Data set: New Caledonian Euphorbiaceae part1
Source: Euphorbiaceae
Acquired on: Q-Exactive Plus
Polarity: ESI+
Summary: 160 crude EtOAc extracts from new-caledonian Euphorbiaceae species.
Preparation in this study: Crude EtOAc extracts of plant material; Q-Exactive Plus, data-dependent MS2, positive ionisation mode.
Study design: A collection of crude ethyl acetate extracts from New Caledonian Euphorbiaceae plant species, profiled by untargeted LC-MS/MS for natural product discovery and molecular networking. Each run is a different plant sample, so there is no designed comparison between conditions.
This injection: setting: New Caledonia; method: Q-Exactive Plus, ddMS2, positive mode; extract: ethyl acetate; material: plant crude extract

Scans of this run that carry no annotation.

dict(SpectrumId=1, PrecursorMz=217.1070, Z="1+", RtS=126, productMz=[55.055, 83.050, 85.065, 87.045, 89.024, 89.060, 101.060, 111.044, 127.075, 129.055, 155.070, 156.073, 157.011, 173.081, 217.107], i=[10, 18, 5, 5, 4, 8, 16, 62, 8, 8, 100, 6, 5, 39, 22])

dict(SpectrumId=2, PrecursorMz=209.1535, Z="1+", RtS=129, productMz=[57.071, 63.921, 71.050, 81.070, 83.050, 93.070, 95.049, 95.086, 99.044, 107.086, 109.065, 109.101, 110.068, 111.081, 121.101, 131.086, 133.101, 135.080, 149.132, 151.112, 153.091, 173.132, 185.928, 191.143, 203.938, 209.153], i=[5, 5, 6, 5, 5, 5, 17, 5, 24, 6, 100, 5, 4, 4, 7, 3, 11, 6, 5, 13, 23, 6, 7, 9, 16, 7])

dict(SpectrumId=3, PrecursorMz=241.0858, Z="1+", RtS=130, productMz=[84.960, 91.055, 105.034, 107.049, 129.070, 135.044, 141.070, 143.086, 153.070, 157.065, 162.973, 163.039, 167.085, 168.089, 169.101, 171.080, 177.070, 178.078, 179.085, 180.089, 180.984, 181.065, 185.096, 195.081, 199.075, 223.075, 224.079, 241.085], i=[11, 11, 87, 19, 11, 18, 28, 10, 13, 8, 7, 15, 97, 8, 7, 13, 7, 91, 100, 10, 6, 7, 18, 27, 6, 81, 9, 6])

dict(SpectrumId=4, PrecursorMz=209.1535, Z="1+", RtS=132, productMz=[55.055, 69.034, 69.071, 81.034, 81.070, 83.050, 95.049, 95.086, 107.086, 109.065, 109.101, 121.101, 123.080, 123.117, 133.101, 137.096, 147.117, 149.096, 149.132, 151.112, 153.091, 163.148, 165.127, 166.131, 185.928, 191.143, 203.938, 209.153], i=[3, 9, 5, 10, 5, 5, 13, 7, 14, 18, 4, 19, 10, 6, 5, 4, 6, 10, 8, 11, 6, 3, 100, 7, 7, 5, 20, 17])

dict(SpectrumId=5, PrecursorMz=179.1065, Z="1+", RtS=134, productMz=[59.050, 61.011, 81.070, 91.055, 93.070, 95.050, 95.086, 105.070, 107.086, 109.101, 113.964, 119.086, 121.065, 123.044, 123.117, 133.101, 134.104, 134.956, 135.117, 137.060, 137.096, 150.951, 151.112, 157.011, 161.096, 174.985, 179.107], i=[2, 2, 2, 4, 13, 3, 2, 9, 32, 4, 2, 4, 5, 2, 2, 53, 3, 7, 3, 3, 2, 4, 3, 2, 28, 2, 100])

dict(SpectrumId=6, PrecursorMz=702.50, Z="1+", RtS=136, productMz=[701.493, 702.496], i=[100, 84])

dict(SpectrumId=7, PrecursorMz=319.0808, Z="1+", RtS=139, productMz=[119.049, 123.044, 147.044, 165.054, 167.034, 168.037], i=[4, 20, 27, 9, 100, 5])

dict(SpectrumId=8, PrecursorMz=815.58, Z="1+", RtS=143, productMz=[64.052, 815.580], i=[5, 100])

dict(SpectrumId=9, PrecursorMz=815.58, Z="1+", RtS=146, productMz=[83.981, 262.057, 421.817, 656.646, 815.581], i=[1, 1, 1, 1, 100])

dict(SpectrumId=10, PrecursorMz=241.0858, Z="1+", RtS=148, productMz=[64.026, 84.960, 91.055, 105.034, 107.049, 129.070, 135.044, 137.023, 141.070, 143.085, 147.092, 153.070, 157.065, 162.974, 163.039, 167.085, 168.089, 171.080, 178.078, 179.085, 180.089, 180.984, 181.064, 185.096, 195.079, 199.075, 223.075, 224.078], i=[6, 8, 6, 18, 16, 8, 17, 6, 13, 11, 11, 16, 9, 5, 14, 70, 6, 15, 97, 100, 10, 5, 7, 13, 18, 7, 88, 9])

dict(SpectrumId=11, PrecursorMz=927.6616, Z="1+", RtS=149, productMz=[927.661], i=[100])

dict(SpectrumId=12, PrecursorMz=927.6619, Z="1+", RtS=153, productMz=[927.661], i=[100])

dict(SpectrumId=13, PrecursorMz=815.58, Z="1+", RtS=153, productMz=[132.835, 172.902, 252.199, 488.133, 815.580], i=[1, 1, 1, 1, 100])

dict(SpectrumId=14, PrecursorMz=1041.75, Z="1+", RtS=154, productMz=[1040.745, 1041.747], i=[87, 100])

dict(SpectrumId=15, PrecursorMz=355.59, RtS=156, productMz=[114.091, 284.091, 338.138], i=[29, 100, 4])

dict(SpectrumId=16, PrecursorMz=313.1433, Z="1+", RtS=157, productMz=[103.054, 105.070, 114.091, 121.065, 123.044, 131.049, 133.065, 137.060, 145.065, 149.060, 163.075, 189.090], i=[5, 7, 7, 19, 100, 22, 60, 57, 12, 75, 17, 5])

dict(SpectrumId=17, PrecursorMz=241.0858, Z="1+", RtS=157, productMz=[84.960, 91.055, 105.034, 107.049, 129.070, 135.044, 137.023, 141.070, 143.085, 153.070, 157.065, 162.973, 163.039, 167.085, 168.088, 171.080, 177.069, 178.077, 179.085, 180.089, 180.984, 181.064, 185.096, 195.080, 199.075, 223.075, 224.078, 241.088], i=[9, 5, 19, 19, 11, 17, 7, 14, 8, 17, 10, 5, 15, 79, 9, 16, 5, 98, 100, 10, 5, 7, 14, 24, 6, 97, 9, 6])

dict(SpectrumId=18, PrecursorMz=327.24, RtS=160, productMz=[69.070, 96.081, 114.091, 115.095, 131.049, 133.065, 135.080, 137.060, 163.075, 209.165, 228.159], i=[4, 5, 100, 5, 6, 11, 3, 20, 18, 5, 8])

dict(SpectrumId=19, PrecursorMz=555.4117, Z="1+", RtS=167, productMz=[96.081, 113.108, 114.091, 132.102, 209.164, 227.175, 228.159, 245.186, 322.248, 340.258, 341.242, 358.269, 453.341, 454.325, 471.354], i=[5, 4, 100, 4, 10, 9, 37, 10, 5, 7, 20, 8, 4, 4, 4])

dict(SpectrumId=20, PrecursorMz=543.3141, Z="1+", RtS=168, productMz=[96.081, 108.927, 114.091, 141.971, 203.052, 307.187, 363.206, 363.250, 364.252, 381.259, 513.300, 533.825, 543.315], i=[3, 3, 17, 3, 20, 8, 5, 99, 7, 5, 5, 3, 100])

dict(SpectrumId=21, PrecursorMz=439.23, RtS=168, productMz=[69.070, 96.081, 113.107, 114.091, 115.095, 132.102, 209.164, 228.159, 277.174, 287.159, 300.883, 322.246, 341.243, 369.186, 439.229], i=[3, 3, 2, 66, 3, 2, 4, 3, 3, 3, 2, 2, 2, 4, 100])

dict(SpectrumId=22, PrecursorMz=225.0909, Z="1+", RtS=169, productMz=[55.019, 79.055, 91.055, 103.054, 105.034, 107.049, 115.054, 119.049, 129.070, 141.070, 147.044, 153.070, 154.078, 155.085, 157.065, 165.070, 166.077, 167.083, 169.101, 178.077, 179.085, 180.089, 181.101, 182.072, 183.080, 197.096, 198.099, 225.091], i=[4, 4, 43, 14, 6, 7, 26, 10, 13, 57, 21, 14, 5, 14, 20, 52, 100, 13, 33, 7, 61, 6, 9, 5, 6, 41, 4, 51])

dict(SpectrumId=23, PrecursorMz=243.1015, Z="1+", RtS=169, productMz=[81.070, 91.054, 95.049, 109.065, 119.049, 121.028, 123.044, 137.059, 147.044, 148.047, 165.054, 166.058, 243.101], i=[13, 8, 12, 9, 14, 11, 5, 19, 100, 7, 73, 5, 7])

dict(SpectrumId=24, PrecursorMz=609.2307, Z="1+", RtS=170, productMz=[64.932, 114.091, 363.120, 379.116, 381.130, 382.138, 383.145, 394.138, 395.143, 397.125, 411.141, 412.149, 413.152, 609.229], i=[10, 12, 4, 12, 6, 24, 10, 31, 7, 31, 8, 100, 15, 17])

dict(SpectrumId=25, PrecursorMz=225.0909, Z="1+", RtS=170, productMz=[91.054, 92.058, 103.054, 105.034, 107.049, 115.054, 119.049, 129.070, 141.070, 142.073, 147.044, 153.070, 154.077, 155.085, 157.064, 165.070, 166.077, 167.081, 169.101, 170.104, 178.077, 179.085, 180.089, 181.101, 183.080, 197.096, 198.099, 225.091], i=[48, 7, 15, 6, 8, 27, 8, 15, 57, 13, 22, 14, 6, 16, 17, 52, 100, 31, 29, 9, 9, 55, 19, 8, 7, 37, 13, 42])

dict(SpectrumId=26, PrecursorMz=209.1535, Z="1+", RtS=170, productMz=[63.977, 69.034, 81.034, 81.070, 83.049, 95.049, 95.086, 107.086, 109.065, 121.101, 123.081, 123.117, 137.096, 147.116, 149.096, 149.132, 151.112, 165.127, 166.131, 185.928, 203.938, 209.153], i=[7, 8, 9, 4, 3, 7, 6, 8, 9, 11, 7, 6, 3, 3, 10, 5, 6, 100, 10, 7, 18, 17])

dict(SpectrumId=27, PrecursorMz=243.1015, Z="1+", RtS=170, productMz=[81.070, 91.055, 95.049, 109.065, 119.049, 121.029, 123.044, 137.060, 138.063, 147.044, 148.047, 165.054, 166.058, 243.102], i=[16, 9, 14, 9, 16, 11, 5, 19, 4, 100, 21, 66, 15, 7])

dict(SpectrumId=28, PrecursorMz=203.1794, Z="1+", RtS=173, productMz=[55.055, 57.070, 69.070, 79.054, 81.070, 83.086, 84.960, 91.054, 93.070, 95.086, 102.970, 105.070, 107.086, 109.101, 119.085, 121.101, 123.116, 133.101, 135.117, 147.117, 148.120, 157.101, 161.096, 161.132, 162.973, 175.148, 180.984, 203.179], i=[4, 5, 17, 3, 37, 4, 37, 4, 6, 61, 4, 62, 28, 44, 50, 31, 4, 60, 5, 100, 3, 4, 4, 32, 4, 5, 7, 93])

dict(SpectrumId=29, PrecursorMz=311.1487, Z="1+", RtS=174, productMz=[67.055, 69.034, 79.055, 81.034, 81.070, 85.029, 93.070, 95.086, 97.029, 107.086, 109.028, 111.044, 121.101, 131.085, 149.096, 167.106, 208.793], i=[8, 9, 33, 18, 7, 6, 100, 4, 5, 5, 4, 5, 72, 9, 97, 6, 5])

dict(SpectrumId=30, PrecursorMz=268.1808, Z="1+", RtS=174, productMz=[74.097, 175.123, 195.091, 196.095, 268.180], i=[100, 13, 45, 4, 15])

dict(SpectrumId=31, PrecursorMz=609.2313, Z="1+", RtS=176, productMz=[51.977, 114.091, 175.037, 177.981, 191.125, 228.158, 307.804, 318.783, 367.117, 379.114, 381.125, 382.138, 394.136, 397.127, 411.139, 412.148, 413.154, 436.506, 554.892, 609.227], i=[4, 15, 5, 3, 4, 4, 4, 4, 5, 7, 4, 22, 27, 29, 6, 100, 16, 4, 4, 17])

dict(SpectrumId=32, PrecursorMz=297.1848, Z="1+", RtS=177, productMz=[55.055, 69.070, 81.070, 83.086, 95.086, 109.101, 121.101, 133.101, 135.117, 147.117, 163.075, 177.091, 185.096, 189.091, 199.112, 201.091, 203.107, 213.091, 215.107, 227.107, 241.121, 254.130, 255.138, 255.173, 268.146, 273.901, 279.175, 297.185], i=[33, 8, 10, 33, 29, 14, 10, 7, 10, 10, 33, 13, 31, 100, 23, 13, 64, 24, 15, 82, 43, 27, 59, 11, 10, 8, 9, 92])

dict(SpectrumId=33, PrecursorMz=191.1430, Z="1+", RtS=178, productMz=[67.055, 69.070, 71.050, 81.070, 85.065, 93.070, 95.049, 95.086, 97.065, 105.070, 107.086, 109.065, 109.101, 119.086, 121.065, 121.101, 123.080, 131.085, 133.101, 135.080, 135.117, 145.101, 147.117, 149.096, 149.132, 158.109, 173.132, 191.143], i=[7, 7, 16, 5, 8, 7, 11, 10, 7, 14, 35, 15, 71, 7, 7, 29, 14, 35, 26, 60, 7, 12, 14, 13, 12, 8, 51, 100])

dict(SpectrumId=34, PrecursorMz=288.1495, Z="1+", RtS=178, productMz=[94.065, 195.091, 196.095, 288.149], i=[11, 100, 7, 65])

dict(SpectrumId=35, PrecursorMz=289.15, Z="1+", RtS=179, productMz=[94.065, 195.092, 196.095, 289.153], i=[10, 100, 21, 21])

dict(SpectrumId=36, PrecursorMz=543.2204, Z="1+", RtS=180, productMz=[159.042, 185.042, 363.249, 365.136, 366.141, 380.158, 381.167, 382.169, 528.194, 543.218], i=[11, 10, 11, 4, 2, 10, 59, 5, 4, 100])

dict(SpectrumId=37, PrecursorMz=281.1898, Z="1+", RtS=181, productMz=[55.055, 69.070, 81.070, 83.086, 93.070, 95.086, 97.101, 107.086, 109.101, 121.101, 123.117, 137.132, 147.080, 171.081, 173.096, 185.096, 187.111, 197.096, 199.112, 211.111, 212.115, 223.112, 225.127, 238.135, 239.143, 266.165, 281.190], i=[9, 7, 8, 10, 3, 11, 6, 4, 7, 5, 4, 3, 3, 4, 8, 5, 7, 10, 8, 100, 9, 3, 21, 6, 11, 7, 34])

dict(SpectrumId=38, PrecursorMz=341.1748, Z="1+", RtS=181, productMz=[103.055, 105.070, 107.049, 114.091, 121.065, 131.049, 133.065, 136.052, 137.060, 138.063, 145.064, 146.072, 147.080, 150.068, 151.075, 152.078, 157.064, 162.067, 163.075, 165.091, 175.075, 177.091, 178.094, 189.091, 191.107, 203.107, 278.130, 326.151], i=[3, 4, 3, 5, 10, 10, 55, 9, 100, 4, 5, 5, 15, 6, 89, 4, 3, 4, 18, 15, 4, 67, 4, 8, 4, 4, 4, 16])

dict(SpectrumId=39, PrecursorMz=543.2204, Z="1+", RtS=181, productMz=[114.091, 159.042, 185.042, 363.250, 364.258, 365.136, 366.143, 380.159, 381.167, 382.170, 383.173, 386.130, 528.197, 543.221], i=[4, 24, 16, 8, 3, 6, 5, 10, 79, 34, 4, 4, 5, 100])

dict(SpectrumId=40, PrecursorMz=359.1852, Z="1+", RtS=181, productMz=[106.041, 107.049, 114.092, 121.065, 133.065, 136.053, 137.060, 138.066, 147.080, 151.075, 152.083, 153.087, 163.075, 165.091, 177.091, 189.091, 203.106], i=[3, 3, 3, 15, 15, 4, 100, 3, 4, 81, 28, 3, 5, 5, 24, 6, 4])

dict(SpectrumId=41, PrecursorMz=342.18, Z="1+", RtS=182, productMz=[103.055, 105.070, 121.065, 131.049, 133.065, 134.068, 136.052, 137.060, 138.063, 145.065, 146.073, 147.080, 150.067, 151.075, 152.079, 162.067, 163.075, 165.091, 175.075, 176.082, 177.091, 178.094, 189.091, 191.106, 203.106, 278.130, 326.151, 327.153], i=[4, 4, 8, 10, 52, 7, 9, 100, 11, 5, 6, 12, 4, 83, 14, 5, 18, 15, 4, 4, 66, 12, 9, 4, 5, 4, 12, 7])

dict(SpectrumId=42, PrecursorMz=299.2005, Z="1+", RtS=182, productMz=[55.055, 69.070, 81.070, 95.086, 97.101, 109.101, 111.081, 123.117, 135.080, 147.081, 163.075, 173.096, 177.091, 187.111, 189.091, 201.092, 203.107, 211.112, 213.127, 215.106, 217.122, 225.128, 229.122, 243.137, 281.189, 299.200], i=[4, 3, 8, 9, 3, 11, 5, 24, 19, 7, 100, 4, 9, 10, 14, 4, 29, 11, 17, 15, 5, 3, 15, 4, 8, 23])

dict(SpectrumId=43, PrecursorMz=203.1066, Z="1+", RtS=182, productMz=[69.034, 79.055, 81.070, 84.960, 95.086, 97.065, 105.070, 107.049, 107.086, 109.102, 119.086, 121.101, 123.044, 133.101, 142.078, 147.080, 147.117, 157.101, 160.088, 161.096, 161.132, 174.067, 175.076, 175.111, 180.983, 185.096, 188.083, 203.106], i=[5, 4, 2, 11, 8, 4, 6, 10, 5, 7, 9, 6, 5, 9, 4, 5, 17, 10, 5, 4, 4, 11, 11, 26, 4, 6, 20, 100])

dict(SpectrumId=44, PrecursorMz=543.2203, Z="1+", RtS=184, productMz=[64.078, 64.081, 104.136, 159.041, 185.041, 216.808, 363.249, 381.167, 543.218], i=[27, 64, 6, 11, 6, 6, 23, 67, 100])

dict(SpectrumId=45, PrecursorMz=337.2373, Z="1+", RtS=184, productMz=[81.070, 93.070, 105.070, 107.086, 109.101, 111.081, 114.091, 121.101, 123.117, 125.096, 133.101, 135.080, 145.101, 147.117, 153.091, 196.887, 199.045, 245.303, 255.159], i=[5, 10, 8, 26, 20, 23, 8, 27, 6, 9, 21, 8, 5, 6, 100, 5, 5, 5, 5])

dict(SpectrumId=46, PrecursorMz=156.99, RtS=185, productMz=[53.940, 72.938, 74.938, 78.997, 92.948, 97.008, 106.992, 110.071, 113.964, 114.967, 115.964, 125.002, 126.955, 133.950, 133.974, 144.966, 151.960], i=[10, 6, 29, 12, 11, 28, 73, 7, 5, 4, 92, 100, 12, 7, 16, 4, 3])

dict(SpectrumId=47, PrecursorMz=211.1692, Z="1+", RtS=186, productMz=[69.070, 71.050, 81.070, 83.086, 85.065, 93.070, 95.086, 97.065, 99.044, 99.081, 105.070, 107.086, 109.101, 119.085, 121.101, 123.117, 133.028, 133.101, 135.117, 136.120, 149.132, 153.127, 175.148, 179.106, 183.080, 187.916, 188.925, 211.168], i=[28, 38, 28, 16, 8, 12, 35, 7, 15, 10, 10, 15, 41, 16, 13, 55, 13, 15, 100, 8, 8, 33, 36, 7, 9, 7, 16, 20])

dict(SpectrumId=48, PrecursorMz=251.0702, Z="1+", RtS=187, productMz=[64.956, 195.080, 205.064, 206.068, 223.075, 224.079, 233.059, 234.063], i=[5, 11, 100, 10, 22, 3, 62, 8])

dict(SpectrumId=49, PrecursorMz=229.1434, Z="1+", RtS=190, productMz=[57.034, 65.068, 65.072, 67.055, 69.070, 72.938, 81.070, 91.055, 95.086, 98.097, 102.992, 105.070, 107.086, 109.101, 114.091, 119.085, 121.101, 123.117, 133.101, 147.117, 157.101, 165.127, 175.112, 184.170], i=[10, 17, 36, 43, 13, 7, 33, 8, 9, 10, 7, 31, 13, 49, 8, 33, 12, 19, 10, 100, 10, 34, 17, 10])

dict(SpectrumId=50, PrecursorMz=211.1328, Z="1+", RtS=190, productMz=[55.018, 55.055, 67.055, 69.070, 79.055, 81.070, 83.050, 83.086, 85.065, 91.055, 93.070, 95.049, 95.086, 97.065, 105.070, 107.086, 109.065, 119.086, 121.101, 123.117, 129.070, 131.085, 133.101, 147.117, 149.096, 157.101, 165.128, 175.112], i=[17, 11, 30, 18, 21, 89, 10, 10, 8, 35, 18, 9, 22, 22, 53, 21, 18, 52, 41, 51, 13, 9, 22, 100, 9, 35, 18, 29])

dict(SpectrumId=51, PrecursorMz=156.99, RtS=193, productMz=[53.940, 72.938, 73.938, 74.938, 78.997, 92.948, 97.008, 106.992, 110.071, 113.964, 114.967, 115.964, 125.002, 126.955, 133.950, 133.974, 144.966], i=[9, 6, 3, 31, 14, 12, 28, 75, 7, 5, 4, 100, 98, 13, 7, 23, 3])
